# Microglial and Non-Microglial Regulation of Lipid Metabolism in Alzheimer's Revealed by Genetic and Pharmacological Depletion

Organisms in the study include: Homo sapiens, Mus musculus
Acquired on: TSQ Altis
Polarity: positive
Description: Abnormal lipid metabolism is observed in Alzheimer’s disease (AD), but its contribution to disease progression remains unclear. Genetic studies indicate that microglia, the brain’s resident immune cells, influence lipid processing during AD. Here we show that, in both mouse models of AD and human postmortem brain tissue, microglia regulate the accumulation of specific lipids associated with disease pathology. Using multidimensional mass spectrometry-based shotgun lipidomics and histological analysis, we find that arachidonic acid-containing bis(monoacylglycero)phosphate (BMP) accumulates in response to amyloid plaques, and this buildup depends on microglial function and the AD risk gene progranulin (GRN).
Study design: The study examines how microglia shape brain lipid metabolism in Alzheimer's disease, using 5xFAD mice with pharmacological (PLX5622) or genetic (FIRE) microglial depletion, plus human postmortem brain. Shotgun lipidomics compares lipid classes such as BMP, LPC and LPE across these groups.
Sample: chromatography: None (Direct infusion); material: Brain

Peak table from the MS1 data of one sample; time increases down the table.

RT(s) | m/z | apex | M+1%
60 | 899.6 | 4.5e5 | 78
60 | 636.0 | 4.5e5 | -
60 | 624.6 | 4.4e5 | -
60 | 557.5 | 3.9e5 | -
60 | 982.6 | 3.8e5 | -
60 | 584.8 | 3.3e5 | -
60 | 855.6 | 4.5e5 | -
60 | 966.8 | 4.1e5 | -
60 | 751.3 | 4.1e5 | -
60 | 727.0 | 3.7e5 | -
60 | 976.7 | 3.1e5 | -
301 | 826.6 | 7.2e5 | -
301 | 957.9 | 5.3e5 | -
301 | 609.1 | 4.5e5 | -
302 | 602.7 | 4.4e5 | -
304 | 883.6 | 5.3e5 | -
304 | 611.4 | 3.1e5 | -
304 | 706.0 | 3.1e5 | -
305 | 836.5 | 5.8e5 | -
305 | 827.1 | 3.6e5 | 52
305 | 662.2 | 3.4e5 | -
306 | 869.6 | 3.2e5 | -
307 | 698.4 | 9.2e5 | -
307 | 734.1 | 4.2e5 | -
307 | 936.6 | 3.8e5 | -
307 | 653.5 | 3.7e5 | -
307 | 839.8 | 3.6e5 | -
307 | 854.6 | 6.5e5 | -
307 | 613.4 | 6.4e5 | -
307 | 639.8 | 3.2e5 | -
307 | 621.2 | 3.2e5 | -
307 | 746.9 | 3.2e5 | -
308 | 917.6 | 4.3e5 | -
308 | 745.1 | 3.7e5 | -
309 | 825.7 | 1.1e6 | -
310 | 642.6 | 3.9e5 | -
310 | 640.4 | 3.8e5 | -
311 | 709.5 | 6.1e5 | -
312 | 729.6 | 1.3e6 | -
312 | 875.6 | 4.8e5 | -
312 | 748.9 | 3.4e5 | -
313 | 973.5 | 5.8e5 | 67
315 | 747.4 | 7.3e5 | -
315 | 808.8 | 3.5e5 | -
315 | 641.3 | 5.0e5 | -
315 | 754.0 | 4.1e5 | -
316 | 853.5 | 8.8e5 | -
318 | 614.4 | 6.2e5 | -
318 | 844.8 | 3.3e5 | -
319 | 833.6 | 5.9e5 | -
319 | 952.6 | 3.8e5 | -
319 | 628.7 | 3.3e5 | -
319 | 655.4 | 6.5e5 | -
319 | 891.1 | 4.0e5 | -
320 | 871.8 | 3.7e5 | -
321 | 748.4 | 3.6e5 | -
322 | 882.7 | 5.4e5 | -
322 | 861.4 | 3.3e5 | -
322 | 924.6 | 3.1e5 | -
323 | 649.4 | 6.4e5 | -
323 | 884.0 | 3.9e5 | -
323 | 779.6 | 7.1e5 | -
323 | 959.7 | 4.7e5 | -
323 | 810.7 | 3.9e5 | -
324 | 702.6 | 8.4e5 | -
324 | 939.7 | 3.6e5 | -
324 | 759.3 | 3.5e5 | -
325 | 944.8 | 1.1e6 | -
325 | 827.1 | 5.4e5 | -
326 | 674.5 | 7.4e5 | -
327 | 677.4 | 1.1e6 | -
327 | 905.5 | 3.1e5 | -
327 | 691.4 | 6.3e5 | -
327 | 719.5 | 5.3e5 | -
327 | 967.5 | 5.2e5 | -
328 | 874.9 | 3.6e5 | -
330 | 667.5 | 4.8e5 | -
330 | 656.8 | 3.2e5 | -
330 | 978.9 | 3.1e5 | 80
331 | 684.5 | 4.1e5 | -
331 | 664.5 | 6.6e5 | -
331 | 757.3 | 6.5e5 | -
331 | 953.6 | 4.7e5 | 72
331 | 666.4 | 3.8e5 | -
332 | 676.0 | 3.1e5 | -
333 | 825.9 | 3.8e5 | -
333 | 958.9 | 3.7e5 | 60
334 | 761.8 | 3.9e5 | -
334 | 870.6 | 3.1e5 | -
335 | 844.7 | 4.9e5 | -
335 | 744.6 | 4.5e5 | -
335 | 923.7 | 3.3e5 | -
335 | 909.7 | 3.3e5 | -
335 | 620.3 | 3.2e5 | -
336 | 689.5 | 7.8e5 | -
336 | 851.5 | 4.8e5 | -
336 | 787.3 | 3.9e5 | -
336 | 726.7 | 3.6e5 | -
337 | 830.2 | 4.0e5 | -
337 | 639.6 | 4.0e5 | -
337 | 758.7 | 3.6e5 | -
337 | 888.6 | 3.3e5 | -
337 | 612.2 | 3.1e5 | -
338 | 662.9 | 3.9e5 | -
339 | 835.5 | 4.0e5 | -
339 | 827.2 | 3.2e5 | -
340 | 838.6 | 4.7e5 | -
340 | 894.8 | 4.3e5 | -
340 | 868.6 | 3.2e5 | -
341 | 650.4 | 7.0e5 | -
341 | 653.3 | 4.2e5 | -
341 | 955.9 | 3.7e5 | -
341 | 971.8 | 3.1e5 | -
342 | 987.7 | 3.3e5 | -
343 | 805.4 | 4.8e5 | -
343 | 704.4 | 8.7e5 | -
343 | 705.8 | 4.2e5 | -
343 | 613.5 | 3.8e5 | -
344 | 961.5 | 5.4e5 | -
344 | 833.3 | 4.7e5 | -
346 | 719.6 | 7.1e5 | 58
346 | 608.9 | 4.1e5 | -
346 | 897.3 | 3.1e5 | -
347 | 655.2 | 3.4e5 | -
347 | 691.2 | 3.4e5 | -
348 | 721.1 | 3.6e5 | -
348 | 655.7 | 3.6e5 | -
349 | 665.7 | 3.3e5 | -
349 | 936.6 | 3.2e5 | -
350 | 663.4 | 5.6e5 | -
350 | 627.3 | 4.1e5 | -
350 | 751.9 | 3.7e5 | -
350 | 892.2 | 3.1e5 | -
351 | 749.1 | 3.7e5 | -
351 | 745.1 | 3.3e5 | -
352 | 958.8 | 5.0e5 | -
352 | 640.3 | 4.8e5 | -
352 | 843.4 | 3.1e5 | -
352 | 805.6 | 8.6e5 | -
352 | 609.3 | 4.9e5 | -
352 | 964.6 | 4.3e5 | 63
352 | 612.2 | 3.8e5 | -
352 | 928.7 | 3.5e5 | -
352 | 879.0 | 3.2e5 | -
352 | 941.7 | 3.2e5 | -
353 | 944.8 | 1.2e6 | -
353 | 650.0 | 3.3e5 | -
354 | 639.3 | 8.0e5 | -
354 | 912.3 | 3.4e5 | -
354 | 759.9 | 3.3e5 | -
354 | 983.3 | 3.1e5 | 81
355 | 708.6 | 5.7e5 | -
355 | 960.6 | 4.2e5 | -
355 | 665.6 | 3.2e5 | -
356 | 614.2 | 4.2e5 | -
356 | 843.6 | 4.0e5 | -
356 | 691.4 | 7.0e5 | -
356 | 953.0 | 6.1e5 | -
356 | 684.8 | 3.6e5 | -
357 | 717.6 | 1.0e6 | 46
357 | 910.1 | 5.0e5 | -
357 | 909.5 | 4.0e5 | -
357 | 745.6 | 3.9e5 | -
357 | 748.8 | 3.5e5 | -
357 | 786.1 | 3.3e5 | -
357 | 832.0 | 3.1e5 | -
358 | 730.7 | 5.2e5 | -
358 | 867.5 | 3.6e5 | -
359 | 733.4 | 4.9e5 | -
360 | 855.6 | 4.6e5 | -
360 | 911.6 | 3.4e5 | -
360 | 955.7 | 3.3e5 | -
361 | 907.6 | 4.1e5 | -
361 | 621.3 | 4.0e5 | -
361 | 654.7 | 3.8e5 | -
361 | 785.0 | 3.6e5 | -
361 | 706.9 | 3.2e5 | -
362 | 677.4 | 1.1e6 | -
362 | 880.5 | 4.2e5 | 88
362 | 879.5 | 3.8e5 | -
362 | 778.0 | 3.3e5 | -
363 | 726.8 | 3.1e5 | -
364 | 868.8 | 4.9e5 | -
364 | 809.5 | 4.2e5 | -
364 | 838.3 | 4.0e5 | -
364 | 762.6 | 4.0e5 | -
364 | 839.1 | 3.8e5 | -
364 | 610.3 | 3.3e5 | -
364 | 662.4 | 7.4e5 | -
364 | 758.7 | 5.0e5 | -
364 | 858.5 | 4.4e5 | -
364 | 773.5 | 4.4e5 | -
364 | 821.0 | 3.1e5 | -
365 | 806.5 | 7.5e5 | -
365 | 777.3 | 3.9e5 | -
365 | 822.3 | 3.4e5 | -
366 | 825.9 | 3.6e5 | -
366 | 827.9 | 3.2e5 | -
367 | 754.2 | 5.4e5 | -
367 | 717.4 | 4.6e5 | -
367 | 649.0 | 4.4e5 | -
368 | 853.6 | 1.1e6 | -
368 | 760.1 | 4.1e5 | -
368 | 956.5 | 3.1e5 | -
368 | 622.3 | 4.3e5 | -
369 | 649.4 | 8.9e5 | -
369 | 844.5 | 3.8e5 | -
369 | 845.4 | 3.6e5 | -
369 | 972.6 | 3.4e5 | -
370 | 938.8 | 3.5e5 | -
372 | 734.1 | 3.3e5 | -
372 | 718.7 | 3.1e5 | -
372 | 690.8 | 3.1e5 | -
372 | 623.5 | 6.7e5 | -
372 | 990.8 | 4.0e5 | -
373 | 865.5 | 4.2e5 | -
373 | 961.8 | 3.7e5 | 96
373 | 966.7 | 3.2e5 | -
374 | 843.8 | 3.1e5 | -
375 | 886.5 | 5.0e5 | -
375 | 971.7 | 4.2e5 | -
375 | 885.8 | 4.1e5 | -
375 | 665.7 | 3.1e5 | -
376 | 975.8 | 3.1e5 | -
376 | 878.5 | 3.1e5 | -
376 | 640.9 | 4.5e5 | -
376 | 958.8 | 3.7e5 | -
376 | 959.7 | 3.7e5 | -
377 | 869.4 | 3.2e5 | -
378 | 668.8 | 3.2e5 | -
378 | 993.7 | 3.2e5 | -
378 | 904.2 | 3.1e5 | -
379 | 891.7 | 4.7e5 | -
379 | 826.1 | 4.4e5 | -
379 | 819.8 | 3.1e5 | 80
380 | 864.5 | 6.4e5 | -
380 | 662.8 | 3.6e5 | -
380 | 668.5 | 8.9e5 | -
380 | 896.6 | 5.2e5 | -
381 | 749.7 | 3.5e5 | -
381 | 610.2 | 3.1e5 | -
381 | 622.9 | 3.1e5 | -
382 | 760.7 | 4.6e5 | -
382 | 747.7 | 3.6e5 | -
383 | 691.4 | 9.4e5 | -
383 | 752.8 | 4.6e5 | -
383 | 751.7 | 3.5e5 | -
384 | 970.6 | 3.1e5 | -
385 | 838.6 | 6.1e5 | -
385 | 771.8 | 4.0e5 | -
385 | 851.8 | 3.5e5 | -
386 | 611.2 | 5.2e5 | -
388 | 883.6 | 5.0e5 | 75
388 | 642.3 | 4.1e5 | -
389 | 810.8 | 3.4e5 | -
389 | 626.8 | 3.1e5 | -
390 | 890.5 | 4.8e5 | -
391 | 779.5 | 1.2e6 | -
391 | 902.7 | 4.0e5 | -
391 | 688.8 | 3.9e5 | -
392 | 786.2 | 3.3e5 | -
392 | 855.7 | 3.3e5 | -
394 | 717.1 | 3.9e5 | -
394 | 675.1 | 3.6e5 | -
395 | 603.1 | 5.1e5 | -
395 | 600.9 | 4.8e5 | -
395 | 676.4 | 4.7e5 | -
396 | 800.8 | 3.2e5 | -
396 | 804.6 | 5.3e5 | -
396 | 899.4 | 3.2e5 | -
397 | 827.6 | 9.2e5 | -
397 | 731.8 | 4.0e5 | -
397 | 854.3 | 3.4e5 | -
397 | 650.0 | 3.3e5 | -
399 | 825.4 | 3.7e5 | -
400 | 906.3 | 4.8e5 | -
400 | 736.7 | 3.4e5 | -
400 | 707.6 | 3.3e5 | -
401 | 923.5 | 4.1e5 | 49
402 | 821.6 | 3.5e5 | -
403 | 688.0 | 3.1e5 | -
404 | 887.5 | 3.2e5 | -
404 | 726.4 | 8.8e5 | -
404 | 956.9 | 3.1e5 | -
405 | 726.8 | 4.3e5 | -
405 | 749.2 | 3.1e5 | -
406 | 635.0 | 4.2e5 | -
407 | 639.6 | 3.9e5 | -
408 | 609.4 | 5.8e5 | -
408 | 719.1 | 3.5e5 | -
408 | 624.0 | 3.2e5 | -
409 | 758.2 | 3.6e5 | -
411 | 867.0 | 3.8e5 | -
412 | 836.5 | 7.1e5 | -
414 | 752.6 | 7.9e5 | -
414 | 712.7 | 3.4e5 | -
415 | 668.4 | 9.7e5 | -
415 | 691.2 | 3.3e5 | -
415 | 748.7 | 3.3e5 | -
416 | 662.8 | 3.9e5 | -
